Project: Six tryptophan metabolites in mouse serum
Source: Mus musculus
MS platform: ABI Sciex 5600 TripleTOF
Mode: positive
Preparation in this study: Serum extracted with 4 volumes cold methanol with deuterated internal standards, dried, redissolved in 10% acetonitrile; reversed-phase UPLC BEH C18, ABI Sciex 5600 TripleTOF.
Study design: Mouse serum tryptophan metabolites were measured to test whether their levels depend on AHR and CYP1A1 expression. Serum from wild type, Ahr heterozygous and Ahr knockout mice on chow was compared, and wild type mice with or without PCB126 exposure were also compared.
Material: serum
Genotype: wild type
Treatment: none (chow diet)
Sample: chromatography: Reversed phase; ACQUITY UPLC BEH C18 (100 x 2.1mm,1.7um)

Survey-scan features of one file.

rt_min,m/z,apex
14.03,596.3918,3.8e3
14.03,618.4065,3.4e3
14.03,488.3328,3.0e3
14.03,721.9795,2.9e3
14.07,570.3534,4.0e5
14.07,508.3384,8.1e4
14.07,560.8802,4.5e3
14.12,496.3381,1.5e6
14.12,518.3203,1.8e5
14.12,327.2307,2.1e4
14.16,825.5537,5.2e3
14.16,677.9553,4.2e3
14.16,820.5958,3.7e3
14.20,655.9391,6.8e3
14.20,538.8672,5.7e3
14.20,541.3437,5.3e3
14.20,795.0229,3.9e3
14.20,700.4650,3.9e3
14.20,552.3665,3.9e3
14.20,680.4287,3.7e3
14.20,702.9469,2.9e3
14.25,303.2316,2.7e5
14.25,568.3364,2.6e5
14.25,658.4161,4.5e3
14.29,546.3538,9.4e5
14.29,547.3577,5.7e5
14.33,454.2921,1.3e5
14.33,972.6513,2.9e3
14.38,991.6684,4.3e6
14.38,496.3379,3.6e6
14.38,518.3202,1.6e5
14.38,494.7651,2.8e4
14.38,478.3281,1.2e4
14.38,562.8313,9.5e3
14.38,502.8056,8.7e3
14.38,563.8998,6.9e3
14.42,276.6330,1.3e4
14.42,537.3069,1.0e4
14.42,297.1472,7.5e3
14.42,927.6199,4.4e3
14.42,277.6309,4.4e3
14.42,592.4092,3.8e3
14.42,276.1346,3.0e3
14.42,971.6381,2.7e3
14.46,589.8996,5.6e3
14.46,729.4896,3.9e3
14.46,614.3866,3.9e3
14.46,603.3989,3.8e3
14.51,570.3677,7.5e3
14.51,592.3780,5.8e3
14.51,684.9587,3.4e3
14.51,706.9717,3.3e3
14.55,568.3365,8.9e3
14.55,687.4348,3.9e3
14.55,665.4245,2.9e3
14.59,480.3071,1.0e5
14.59,540.3642,4.1e4
14.59,502.2889,6.9e3
14.63,522.3533,3.5e6
14.63,544.3362,1.9e5
14.63,550.3148,3.6e4
14.63,289.6405,2.1e4
14.63,288.6403,1.1e4
14.63,549.8160,1.1e4
14.63,528.9840,8.9e3
14.63,290.6399,8.5e3
14.63,590.5170,7.6e3
14.63,280.6543,7.5e3
14.63,805.0106,7.1e3
14.63,552.3138,6.6e3
14.63,591.5780,5.6e3
14.63,529.9987,5.0e3
14.68,572.3689,2.8e4
14.68,662.9464,4.9e3
14.68,709.4134,2.7e3
14.72,482.3589,1.7e5
14.72,504.3412,2.4e4
14.72,643.4132,4.4e3
14.72,738.4703,3.3e3
14.72,545.8748,3.2e3
14.72,689.4480,3.0e3
14.72,739.4767,2.8e3
14.76,640.9329,3.5e3
14.76,526.3393,3.3e3
14.81,621.3981,5.7e3
14.81,618.9211,3.4e3
14.81,425.2880,3.3e3
14.81,465.2822,3.0e3
14.85,284.2943,2.9e3
14.89,596.9082,2.9e3
14.94,548.3688,1.8e5
14.94,570.3512,1.4e4
14.94,302.6485,5.4e3
14.94,506.3240,5.0e3
14.98,464.3122,2.1e4
14.98,468.3072,1.3e4
14.98,598.3843,4.8e3
14.98,599.3853,4.8e3
15.02,510.3535,5.2e5
15.02,723.4264,7.5e4
15.02,508.3745,6.5e4
15.02,532.3359,5.8e4
15.02,701.4451,4.9e4
15.02,718.4708,1.9e4
15.02,594.3732,7.4e3
15.02,283.6409,7.1e3
15.02,683.4389,4.8e3
15.02,282.6425,4.6e3
15.02,304.1540,3.6e3
15.02,284.6390,3.0e3
15.07,590.3798,3.8e4
15.20,650.4178,3.6e3
15.24,54.0084,5.7e3
15.28,536.3691,2.3e4
15.33,666.4312,3.4e3
15.37,353.2676,1.6e4
15.37,277.2158,1.4e4
15.41,644.3752,3.2e3
15.45,546.3527,1.3e5
15.45,482.3234,3.2e4
15.50,525.3735,1.2e6
15.50,524.3703,9.9e5
15.50,290.6489,8.1e3
15.50,311.1621,7.0e3
15.50,592.6614,6.2e3
15.50,531.0128,5.4e3
15.50,281.6619,4.8e3
15.50,291.6475,3.9e3
15.50,289.6495,3.8e3
15.50,312.1614,3.2e3
15.50,341.1981,3.0e3
15.54,401.2916,5.2e3
15.54,737.4443,4.7e3
15.54,715.4610,3.8e3
15.54,441.2812,3.2e3
15.71,429.3166,3.8e3
15.71,385.2914,3.4e3
15.76,550.3852,1.0e4
15.76,336.3252,3.1e3
15.80,482.3229,1.8e5
15.80,483.3282,1.6e5
15.80,504.3050,8.0e3
15.80,464.3121,3.8e3
15.84,522.7073,2.0e4
15.89,524.3693,3.6e6
15.89,546.3519,1.8e5
15.89,552.3301,4.1e4
15.89,814.5140,2.4e4
15.89,531.0110,1.1e4
15.89,506.3596,9.6e3
15.89,592.6594,9.4e3
15.89,532.0270,8.6e3
15.89,551.3305,7.6e3
15.89,593.7222,6.3e3
15.89,550.8303,5.1e3
15.89,812.5118,5.1e3
15.93,290.6483,1.6e4
15.93,627.4695,1.1e4
15.93,311.1619,8.8e3
15.93,543.3428,7.9e3
15.93,281.6612,7.7e3
15.93,291.6470,7.5e3
15.93,808.0325,5.8e3
15.93,312.1597,3.8e3
15.93,289.6484,3.1e3
15.97,497.3425,3.7e3
15.97,646.2753,3.3e3
16.02,425.2670,1.1e4
16.02,329.2680,1.1e4
16.02,570.2814,4.2e3
16.10,751.4588,7.0e3
16.10,507.2709,3.8e3
16.10,638.4006,3.6e3
16.15,303.2317,9.0e4
16.15,508.3385,8.4e3
16.15,359.1509,6.8e3
16.15,285.2207,5.0e3
16.15,383.3301,3.0e3
16.15,361.1471,3.0e3
16.15,923.5295,2.8e3
16.19,550.3848,1.7e5
16.19,572.3670,1.4e4
16.19,303.6566,3.8e3
16.23,374.3020,4.5e3
16.23,352.3200,4.2e3
16.27,355.2836,1.9e4
16.27,337.2733,8.2e3
16.27,263.2364,4.2e3
16.36,279.2317,1.7e5
16.36,335.1513,1.7e4
16.36,261.2211,6.5e3
16.40,466.3280,3.1e4
16.40,379.2838,9.8e3
16.40,508.3749,4.8e3
16.45,283.2624,5.3e3
16.49,510.3903,3.5e4
16.49,468.3437,2.4e4
16.49,437.2862,4.9e3
16.58,538.3843,1.2e4
16.62,650.4367,1.9e4
16.62,672.4182,2.7e3
16.66,355.2833,1.7e5
16.66,377.2652,9.9e4
16.66,337.2731,5.4e4
16.66,263.2363,5.0e4
16.66,383.2434,2.4e4
16.66,245.2258,1.2e4
16.66,411.2029,5.6e3
16.66,551.3944,4.4e3
16.66,372.3092,4.3e3
16.66,562.3820,4.0e3
16.66,576.4018,3.8e3
16.75,937.5439,5.4e3
16.75,405.2984,4.9e3
16.75,427.2802,4.4e3
16.79,367.1880,1.7e4
16.84,487.3589,4.0e3
16.88,443.3330,9.5e3
16.97,369.2061,4.9e3
16.97,622.4047,3.3e3
16.97,347.2243,3.0e3
16.97,329.2135,2.9e3
17.01,538.3846,1.1e5
17.01,399.3074,8.5e3
17.01,560.3669,7.4e3
17.01,317.2469,5.4e3
17.05,444.3363,2.7e3
17.09,256.2630,6.2e3
17.18,329.2467,3.9e5
17.18,385.1663,2.4e4
17.18,311.2359,2.1e4
17.18,305.2472,5.9e3
17.18,761.5857,4.2e3
17.18,787.6018,3.5e3
17.18,293.2251,3.3e3
17.18,367.1932,2.9e3
17.18,383.1660,2.7e3
17.22,745.5892,4.5e3
17.22,937.5417,4.2e3
17.22,373.2109,4.2e3
17.22,717.5590,3.4e3
17.31,255.2309,3.8e4
17.31,352.1759,1.5e4
17.31,311.1498,8.1e3
17.31,313.1461,3.4e3
17.31,562.3653,2.7e3
17.35,237.2196,2.4e4
17.57,576.3283,8.0e3
17.57,553.2526,4.8e3
17.57,531.2704,3.4e3
17.61,269.2251,1.1e4
17.61,286.2278,5.4e3
17.70,305.2458,1.8e5
17.70,306.2493,8.4e4
17.70,287.2350,1.6e4
17.70,361.1656,1.6e4
17.70,951.5579,1.1e4
17.74,349.2094,3.2e3
17.79,741.9452,3.3e3
17.83,552.3991,6.6e3
17.92,790.5179,3.1e3
18.09,264.2401,5.6e4
18.09,659.2838,1.5e4
18.09,637.3014,6.6e3
18.13,281.2469,2.0e5
18.13,263.2361,1.2e5
18.13,337.1660,5.3e4
18.13,245.2259,1.7e4
18.13,761.5851,1.1e4
18.13,543.4753,9.4e3
18.13,561.4863,8.5e3
18.13,787.6019,7.8e3
18.13,614.3968,6.8e3
18.13,717.5588,5.3e3
18.13,335.1664,4.9e3
18.13,225.1842,4.1e3
18.13,325.2108,4.0e3
18.13,839.6324,4.0e3
18.13,211.1678,3.9e3
18.13,813.6105,3.7e3
18.13,803.5848,3.4e3
18.13,207.1726,3.2e3
18.13,773.5858,3.2e3
18.13,649.4991,3.1e3
18.13,185.1526,3.1e3
18.13,969.7344,3.1e3
18.13,193.1575,3.0e3
18.13,319.1943,2.8e3
18.13,179.1426,2.8e3
18.13,927.7167,2.7e3
18.17,745.5913,6.4e3
18.17,925.7048,5.4e3
18.17,799.5996,4.6e3
18.17,341.1601,3.8e3
18.17,943.7177,3.6e3
18.17,551.4987,3.3e3
18.17,388.1840,2.7e3
18.22,331.2622,5.7e4
18.22,313.2726,1.5e4
18.22,387.1806,4.3e3
18.30,357.2984,1.4e4
18.30,339.2881,5.1e3
18.35,501.3741,3.2e3
18.39,457.3480,3.9e3
18.52,552.4001,9.0e4
18.52,574.3814,6.2e3
18.91,357.2991,1.2e5
18.91,339.2884,3.6e4
18.91,379.2806,2.0e4
18.91,265.2517,1.1e4
18.91,385.2591,8.7e3
18.91,386.2577,4.7e3
18.91,376.2722,3.6e3
18.91,563.4037,3.3e3
18.95,578.4146,1.1e4
18.95,579.4162,4.4e3
19.08,431.3820,4.2e3
19.08,226.1790,3.4e3
19.08,228.1942,2.8e3
19.12,408.3064,2.3e4
